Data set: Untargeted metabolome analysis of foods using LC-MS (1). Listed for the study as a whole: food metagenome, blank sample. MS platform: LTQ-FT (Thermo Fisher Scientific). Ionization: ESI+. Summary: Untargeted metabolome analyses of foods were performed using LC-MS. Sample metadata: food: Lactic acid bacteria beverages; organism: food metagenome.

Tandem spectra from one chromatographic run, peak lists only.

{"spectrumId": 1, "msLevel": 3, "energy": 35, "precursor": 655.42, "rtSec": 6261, "data": [[637.399, 716], [551.292, 441], [463.195, 270], [447.224, 288], [417.498, 403], [416.814, 283], [399.259, 999], [329.181, 287], [315.545, 466]]}

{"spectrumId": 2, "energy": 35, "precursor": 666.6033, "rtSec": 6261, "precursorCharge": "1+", "data": [[635.224, 741], [617.412, 840], [607.519, 315], [606.307, 341], [598.542, 335], [575.934, 435], [553.396, 661], [474.448, 999], [401.089, 763], [321.315, 206], [251.114, 607]]}

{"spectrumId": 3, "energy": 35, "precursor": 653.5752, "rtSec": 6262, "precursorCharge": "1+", "data": [[635.823, 999], [635.157, 483], [626.215, 127], [621.272, 138], [616.911, 109], [607.626, 315], [604.310, 597], [599.971, 250], [586.535, 102], [582.643, 122], [565.160, 136], [546.411, 299], [536.447, 159], [511.724, 143], [497.164, 89], [492.164, 221], [474.252, 264], [473.272, 155], [469.440, 127], [412.357, 98], [401.280, 615], [383.851, 130], [383.224, 254], [372.773, 82], [371.405, 167], [360.135, 124], [341.410, 169], [339.117, 114], [333.214, 444], [327.301, 268], [323.149, 140], [314.227, 118], [243.067, 76], [233.285, 83], [214.999, 238], [197.115, 122]]}

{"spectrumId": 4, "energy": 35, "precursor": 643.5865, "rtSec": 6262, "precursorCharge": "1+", "data": [[626.535, 545], [625.542, 513], [615.392, 94], [612.231, 999], [605.350, 119], [597.849, 139], [594.505, 355], [593.697, 265], [580.408, 57], [576.295, 175], [573.670, 340], [563.285, 105], [537.635, 468], [525.540, 100], [523.277, 73], [516.956, 291], [480.563, 391], [467.015, 130], [466.285, 89], [457.485, 207], [445.946, 105], [428.438, 382], [371.087, 76], [356.302, 427], [328.126, 57], [286.998, 77], [286.191, 253], [265.146, 369], [203.230, 89]]}

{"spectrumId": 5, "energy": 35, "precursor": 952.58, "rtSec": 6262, "data": [[935.311, 999], [920.983, 375], [915.921, 78], [864.071, 129], [838.687, 78], [829.370, 276], [743.007, 185], [697.431, 186], [668.412, 223], [655.354, 88], [492.421, 315], [490.277, 188]]}

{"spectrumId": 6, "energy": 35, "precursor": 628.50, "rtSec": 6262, "data": [[611.314, 999], [597.507, 49], [596.641, 151], [583.441, 28], [579.228, 105], [572.406, 20], [571.134, 30], [561.406, 150], [541.565, 42], [527.114, 40], [507.263, 82], [485.079, 16], [474.233, 42], [472.010, 16], [466.223, 35], [465.005, 20], [459.033, 70], [421.477, 109], [420.210, 60], [419.095, 14], [413.172, 36], [407.086, 34], [395.298, 23], [393.302, 41], [373.375, 35], [371.056, 58], [355.049, 19], [338.887, 40], [329.142, 15], [309.250, 22], [266.213, 19]]}

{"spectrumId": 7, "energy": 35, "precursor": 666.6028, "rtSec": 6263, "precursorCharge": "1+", "data": [[649.303, 60], [635.327, 241], [634.462, 538], [631.315, 89], [630.402, 190], [622.437, 200], [617.297, 999], [599.731, 215], [580.084, 100], [568.111, 135], [561.811, 124], [551.461, 95], [543.871, 170], [512.338, 60], [465.495, 144], [354.056, 110], [353.124, 163], [276.195, 213]]}

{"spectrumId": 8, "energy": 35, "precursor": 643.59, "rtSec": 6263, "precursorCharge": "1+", "data": [[626.551, 999], [625.296, 676], [612.404, 362], [607.337, 947], [589.081, 347], [587.562, 219], [576.358, 536], [573.193, 190], [567.616, 321], [565.998, 704], [562.532, 195], [558.665, 188], [550.318, 224], [532.468, 284], [531.618, 311], [520.593, 370], [514.731, 200], [508.426, 246], [507.313, 153], [491.201, 122], [487.245, 520], [476.717, 590], [462.543, 340], [461.670, 777], [457.116, 369], [409.235, 213], [408.273, 263], [373.441, 180], [372.068, 610], [370.135, 389], [366.252, 451], [356.137, 234], [351.925, 151], [330.245, 326], [287.066, 200], [255.259, 162]]}

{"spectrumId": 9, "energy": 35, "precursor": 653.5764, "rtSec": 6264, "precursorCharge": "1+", "data": [[637.868, 141], [635.768, 479], [635.155, 100], [625.542, 151], [622.330, 61], [621.565, 163], [610.702, 46], [605.803, 175], [604.656, 558], [586.734, 170], [580.728, 61], [579.219, 109], [562.776, 93], [533.372, 92], [519.046, 74], [505.500, 217], [479.235, 88], [474.531, 66], [447.142, 184], [421.507, 61], [407.099, 80], [396.475, 169], [383.177, 999], [373.286, 508], [371.045, 127], [369.319, 402], [359.425, 61], [354.323, 149], [345.361, 105], [317.289, 274], [303.227, 71], [301.324, 66], [299.201, 613], [282.292, 262], [279.346, 46], [233.174, 81]]}

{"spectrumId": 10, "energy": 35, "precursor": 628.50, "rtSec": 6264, "data": [[611.473, 999], [610.775, 340], [597.408, 41], [592.878, 153], [582.325, 47], [580.029, 31], [579.345, 137], [568.515, 33], [561.536, 79], [560.120, 23], [546.969, 24], [543.185, 108], [529.578, 29], [519.573, 53], [513.559, 40], [507.020, 95], [486.272, 28], [477.190, 35], [473.518, 43], [438.971, 29], [418.926, 23], [418.310, 29], [415.386, 25], [414.776, 56], [405.054, 28], [391.448, 20], [383.018, 24], [370.808, 73], [355.349, 20], [349.358, 21], [328.951, 179], [311.800, 21], [287.122, 33], [269.187, 41], [265.102, 29], [239.913, 21]]}

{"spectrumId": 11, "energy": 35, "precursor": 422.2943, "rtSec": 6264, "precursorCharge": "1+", "data": [[404.342, 555], [391.244, 999], [386.902, 59], [376.376, 47], [373.359, 117], [366.329, 327], [365.297, 116], [356.327, 47], [354.856, 164], [353.059, 33], [351.268, 104], [336.963, 300], [322.181, 42], [299.033, 96], [284.839, 111], [283.162, 69], [281.269, 263], [278.288, 29], [255.005, 37], [251.151, 105], [247.189, 75], [245.155, 44], [243.136, 30], [237.278, 114], [229.101, 80], [221.098, 123], [212.025, 135], [193.172, 44], [180.962, 50], [170.903, 86], [169.191, 81], [135.004, 58], [133.874, 46], [131.049, 71], [127.165, 124], [124.995, 35]]}

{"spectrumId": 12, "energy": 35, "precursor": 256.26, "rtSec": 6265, "data": [[239.178, 419], [238.037, 129], [228.072, 184], [216.147, 111], [214.078, 213], [200.251, 240], [172.201, 195], [169.885, 43], [163.070, 29], [152.810, 107], [144.043, 145], [135.076, 163], [130.077, 111], [115.933, 466], [101.963, 978], [99.898, 77], [97.045, 30], [92.861, 60], [87.991, 999]]}

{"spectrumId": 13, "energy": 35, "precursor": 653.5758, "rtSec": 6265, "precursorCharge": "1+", "data": [[635.625, 751], [634.325, 126], [632.091, 80], [619.280, 66], [617.230, 407], [614.776, 118], [609.217, 224], [608.038, 135], [606.722, 224], [604.629, 73], [603.960, 168], [603.084, 991], [600.978, 536], [599.776, 470], [595.473, 109], [594.343, 149], [588.223, 115], [579.385, 547], [576.007, 149], [572.766, 107], [557.731, 81], [544.138, 246], [507.668, 66], [491.382, 362], [450.302, 73], [417.284, 183], [383.330, 999], [375.362, 176], [371.456, 121], [331.086, 52], [325.124, 200], [323.222, 320], [321.129, 73], [295.324, 71], [283.244, 188], [252.842, 183]]}

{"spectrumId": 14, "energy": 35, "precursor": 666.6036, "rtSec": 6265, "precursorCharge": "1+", "data": [[649.542, 999], [642.467, 214], [635.875, 104], [634.674, 178], [625.704, 341], [620.813, 116], [617.316, 192], [600.714, 104], [564.971, 104], [529.611, 125], [526.994, 151], [509.524, 125], [508.409, 133], [495.020, 44], [462.835, 300], [418.342, 77], [417.224, 97], [388.315, 63], [373.277, 40], [312.300, 44], [276.976, 118], [258.046, 129]]}

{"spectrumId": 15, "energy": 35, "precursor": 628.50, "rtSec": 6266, "data": [[611.979, 77], [611.272, 999], [610.648, 187], [609.558, 30], [597.498, 56], [596.684, 45], [593.362, 24], [582.708, 52], [579.534, 54], [578.680, 30], [568.424, 31], [560.765, 39], [529.534, 32], [524.669, 60], [521.593, 32], [507.370, 70], [498.933, 55], [477.433, 27], [451.356, 36], [438.143, 27], [415.381, 35], [374.662, 25], [373.988, 25], [373.255, 109], [367.161, 34], [353.310, 28], [334.967, 37], [330.870, 49], [327.361, 75], [309.084, 26], [297.224, 26], [272.705, 23], [265.143, 78], [259.903, 29], [234.906, 30], [186.241, 47]]}

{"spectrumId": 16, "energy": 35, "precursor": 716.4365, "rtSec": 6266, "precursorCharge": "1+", "data": [[699.297, 999], [698.477, 134], [685.385, 97], [683.683, 47], [680.884, 29], [673.827, 49], [667.412, 132], [653.514, 36], [648.850, 81], [640.900, 95], [631.405, 53], [595.097, 38], [593.091, 27], [587.210, 41], [581.310, 32], [572.308, 31], [567.071, 145], [554.312, 28], [549.303, 40], [525.722, 41], [505.083, 75], [499.519, 24], [448.443, 38], [431.905, 50], [425.407, 95], [419.208, 53], [367.123, 42], [365.218, 51], [357.370, 77], [328.675, 30], [284.713, 70], [283.218, 28], [248.988, 63], [242.990, 107], [221.084, 65], [212.923, 29]]}

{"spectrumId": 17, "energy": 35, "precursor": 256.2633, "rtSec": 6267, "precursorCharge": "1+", "data": [[237.922, 92], [228.803, 161], [225.017, 64], [207.859, 25], [200.220, 413], [189.087, 31], [186.193, 493], [173.072, 91], [158.096, 169], [144.070, 334], [134.936, 42], [130.085, 101], [116.111, 756], [114.140, 52], [112.996, 34], [110.969, 43], [107.085, 47], [101.984, 940], [100.061, 166], [96.968, 48], [93.097, 64], [88.022, 999], [84.968, 95]]}

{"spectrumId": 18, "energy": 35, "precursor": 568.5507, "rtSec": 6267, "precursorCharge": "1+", "data": [[552.058, 128], [551.364, 763], [550.640, 999], [537.824, 41], [537.182, 186], [535.659, 28], [532.580, 22], [519.349, 16], [510.372, 46], [507.879, 13], [501.599, 53], [483.555, 26], [477.713, 26], [475.450, 29], [467.071, 26], [461.531, 115], [459.153, 15], [458.018, 26], [455.070, 21], [450.014, 14], [448.134, 56], [394.930, 75], [388.987, 41], [365.079, 35], [359.188, 50], [346.169, 16], [315.272, 20], [314.257, 13], [301.170, 42], [298.324, 53], [295.984, 33], [283.203, 37], [255.072, 18], [248.884, 60], [212.804, 43], [202.960, 53]]}

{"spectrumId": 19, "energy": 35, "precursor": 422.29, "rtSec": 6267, "data": [[404.843, 73], [404.147, 490], [391.170, 999], [386.980, 156], [381.216, 222], [377.214, 378], [372.697, 547], [362.383, 57], [356.102, 105], [355.387, 250], [350.174, 140], [339.023, 370], [337.398, 358], [335.184, 353], [323.392, 76], [319.205, 228], [315.304, 57], [313.369, 120], [311.347, 62], [297.747, 41], [295.185, 91], [279.896, 128], [265.150, 129], [253.202, 203], [230.967, 59], [225.138, 123], [221.031, 32], [217.999, 61], [216.950, 66], [210.761, 278], [195.233, 53], [191.159, 90], [169.081, 78], [158.834, 57], [133.165, 224], [131.029, 77]]}

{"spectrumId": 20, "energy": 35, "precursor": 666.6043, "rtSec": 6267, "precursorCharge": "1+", "data": [[649.733, 948], [636.490, 384], [618.493, 294], [611.640, 209], [590.372, 296], [581.526, 512], [572.456, 122], [570.671, 125], [567.446, 276], [505.290, 334], [497.347, 999], [495.392, 80], [461.316, 163], [446.415, 116], [421.332, 187], [400.968, 79], [391.294, 186], [373.277, 55], [351.692, 61], [343.926, 175], [341.387, 231], [338.322, 250], [323.226, 264], [299.249, 293], [282.133, 67], [270.099, 144], [203.099, 383]]}

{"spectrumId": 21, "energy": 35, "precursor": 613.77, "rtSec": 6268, "data": [[596.357, 999], [582.505, 223], [577.557, 249], [568.050, 532], [565.648, 267], [563.903, 63], [550.389, 394], [511.598, 210], [509.498, 250], [497.375, 132], [479.001, 205], [445.917, 250], [433.165, 285], [410.318, 896], [403.100, 336], [324.820, 369], [286.939, 157], [283.767, 168], [272.796, 132], [259.303, 176], [244.241, 168], [217.077, 392]]}

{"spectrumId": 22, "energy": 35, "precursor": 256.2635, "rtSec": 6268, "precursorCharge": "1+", "data": [[228.134, 119], [221.111, 81], [219.058, 52], [200.189, 275], [186.117, 489], [172.200, 207], [167.134, 31], [163.941, 30], [162.841, 49], [158.161, 250], [157.123, 63], [153.135, 26], [149.121, 29], [139.057, 23], [135.115, 85], [130.844, 43], [130.022, 254], [127.993, 81], [124.963, 28], [121.005, 15], [115.972, 612], [114.115, 134], [111.070, 20], [109.067, 59], [101.947, 999], [100.140, 37], [95.115, 133], [93.072, 60], [88.088, 846], [82.984, 163], [73.879, 44]]}

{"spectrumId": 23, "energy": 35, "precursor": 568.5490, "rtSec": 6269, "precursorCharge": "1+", "data": [[551.618, 673], [550.669, 999], [537.237, 69], [523.559, 52], [519.860, 13], [519.157, 126], [510.455, 17], [505.309, 43], [501.315, 32], [490.743, 13], [483.122, 13], [479.495, 13], [461.528, 37], [433.133, 14], [417.060, 13], [330.355, 86], [301.131, 18], [295.091, 15], [287.113, 17]]}

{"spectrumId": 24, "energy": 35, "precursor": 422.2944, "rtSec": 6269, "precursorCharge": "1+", "data": [[405.261, 245], [404.245, 266], [391.724, 131], [390.984, 813], [386.402, 63], [373.023, 841], [365.333, 113], [357.279, 186], [355.285, 999], [348.047, 76], [337.303, 904], [315.145, 135], [299.349, 118], [297.117, 126], [277.099, 97], [276.308, 103], [273.332, 34], [267.160, 128], [265.143, 197], [260.922, 102], [259.244, 130], [255.230, 123], [243.009, 78], [223.039, 78], [209.248, 229], [205.158, 88], [197.038, 66], [195.219, 140], [182.207, 121], [181.095, 313], [160.900, 239], [153.127, 48], [149.186, 48]]}

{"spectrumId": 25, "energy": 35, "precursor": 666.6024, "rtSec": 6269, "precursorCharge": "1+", "data": [[649.643, 999], [643.497, 215], [636.503, 290], [635.733, 288], [631.614, 79], [626.464, 109], [625.709, 107], [618.206, 451], [617.268, 457], [612.397, 129], [609.572, 213], [603.425, 64], [600.266, 134], [596.948, 137], [584.322, 209], [572.659, 129], [551.341, 69], [549.803, 130], [548.424, 69], [545.326, 59], [541.966, 53], [534.427, 129], [511.247, 64], [464.272, 319], [460.242, 59], [426.971, 135], [417.251, 212], [405.445, 153], [369.349, 92], [367.181, 82], [304.331, 59], [293.139, 57], [280.334, 49], [279.031, 74], [257.166, 124], [255.942, 104]]}

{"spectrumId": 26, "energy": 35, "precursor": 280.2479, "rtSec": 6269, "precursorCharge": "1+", "data": [[249.042, 999], [244.174, 16]]}

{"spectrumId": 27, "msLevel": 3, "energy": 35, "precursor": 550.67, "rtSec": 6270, "data": [[535.618, 242], [534.701, 999], [490.693, 65], [452.832, 174], [383.352, 33], [338.542, 39], [316.320, 146], [312.367, 32], [310.567, 76], [298.600, 326], [206.088, 119], [195.258, 46]]}

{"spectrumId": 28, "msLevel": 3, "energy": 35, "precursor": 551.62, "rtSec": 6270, "data": [[535.656, 903], [534.343, 999], [532.608, 124], [494.816, 200], [447.295, 269], [358.876, 160], [357.195, 146], [317.122, 304], [313.618, 134], [309.009, 58], [301.192, 559], [299.518, 122], [295.284, 308], [269.188, 436], [266.942, 140], [255.280, 112], [235.170, 176], [195.396, 565], [157.231, 64]]}

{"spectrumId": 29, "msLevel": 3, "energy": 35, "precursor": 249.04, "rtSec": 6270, "data": [[223.858, 60], [172.944, 999], [116.065, 87], [114.942, 310]]}

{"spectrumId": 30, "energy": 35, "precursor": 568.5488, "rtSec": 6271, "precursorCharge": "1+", "data": [[551.416, 336], [550.681, 999], [523.184, 25], [461.370, 21], [403.089, 20], [330.265, 69], [316.366, 23], [314.162, 67], [226.167, 54]]}

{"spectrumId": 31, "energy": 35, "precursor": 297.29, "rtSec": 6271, "data": [[281.161, 16], [279.203, 999], [261.317, 137], [260.214, 14], [253.249, 100], [242.991, 41], [241.085, 15], [240.035, 10], [237.251, 26], [234.142, 65], [203.261, 27], [196.858, 28], [179.229, 47], [153.032, 53], [149.025, 28], [140.917, 17], [135.040, 16], [123.099, 17], [120.873, 23], [115.896, 45]]}

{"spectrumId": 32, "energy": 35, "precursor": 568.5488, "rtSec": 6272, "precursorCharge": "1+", "data": [[552.533, 228], [551.612, 436], [550.696, 999], [538.302, 26], [520.593, 25], [509.162, 14], [502.387, 20], [491.345, 17], [366.294, 13], [331.404, 46]]}

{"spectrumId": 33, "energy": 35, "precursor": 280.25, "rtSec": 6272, "data": [[263.307, 16], [249.098, 999], [245.173, 14], [238.248, 15]]}

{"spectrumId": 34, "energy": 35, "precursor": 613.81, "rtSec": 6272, "data": [[597.298, 344], [596.484, 999], [595.008, 981], [582.188, 286], [569.504, 233], [568.261, 559], [564.464, 213], [563.637, 175], [555.196, 172], [552.987, 191], [550.266, 111], [546.506, 461], [539.476, 83], [510.448, 94], [503.328, 240], [492.592, 308], [484.321, 161], [482.189, 187], [479.216, 442], [445.354, 337], [442.342, 336], [423.811, 226], [392.403, 90], [360.206, 118], [357.335, 195], [338.340, 112], [332.379, 357], [323.308, 236], [322.011, 240], [307.185, 125], [304.309, 96], [284.311, 541], [282.324, 147], [267.966, 82], [254.271, 554], [237.283, 258]]}

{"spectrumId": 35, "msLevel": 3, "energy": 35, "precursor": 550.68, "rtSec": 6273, "data": [[535.657, 69], [534.772, 999], [532.406, 127], [433.981, 236], [329.049, 49], [316.422, 28], [299.378, 36], [298.298, 242], [236.214, 40], [235.238, 45], [157.146, 32]]}

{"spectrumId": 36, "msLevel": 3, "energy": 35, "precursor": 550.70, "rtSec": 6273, "data": [[535.794, 570], [534.777, 999], [494.382, 31], [464.618, 40], [316.467, 72], [312.422, 53], [299.380, 332], [298.406, 895], [296.593, 60], [295.128, 106], [292.845, 36], [270.306, 34], [267.056, 48], [265.069, 71], [239.363, 36], [238.098, 169], [221.012, 36], [195.069, 59], [182.762, 43]]}

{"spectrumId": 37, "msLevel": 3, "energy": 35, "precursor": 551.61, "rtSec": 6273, "data": [[535.948, 492], [534.653, 999], [299.182, 731], [298.394, 235]]}

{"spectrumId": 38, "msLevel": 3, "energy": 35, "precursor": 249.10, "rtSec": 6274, "data": [[205.026, 88], [174.971, 39], [172.961, 999], [117.192, 133], [114.532, 21], [98.350, 57]]}

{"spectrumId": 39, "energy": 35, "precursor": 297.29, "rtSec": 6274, "data": [[279.257, 999], [261.089, 174], [255.221, 57], [249.842, 35], [247.782, 28], [243.102, 463], [239.209, 71], [237.169, 131], [227.138, 31], [220.130, 74], [139.048, 62], [122.878, 103]]}

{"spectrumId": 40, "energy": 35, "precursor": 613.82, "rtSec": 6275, "data": [[596.837, 631], [596.193, 777], [595.282, 283], [582.882, 252], [581.568, 198], [578.202, 117], [569.086, 195], [567.457, 156], [564.270, 999], [557.016, 99], [553.752, 97], [553.075, 143], [546.769, 99], [546.160, 276], [535.516, 144], [532.768, 199], [530.716, 142], [526.356, 157], [525.184, 549], [511.549, 149], [507.895, 175], [493.780, 155], [492.275, 124], [491.414, 148], [478.843, 485], [462.557, 113], [457.530, 136], [403.676, 154], [371.750, 137], [364.194, 165], [355.170, 159], [324.796, 105], [288.001, 402], [271.177, 229], [237.024, 96], [194.830, 149]]}
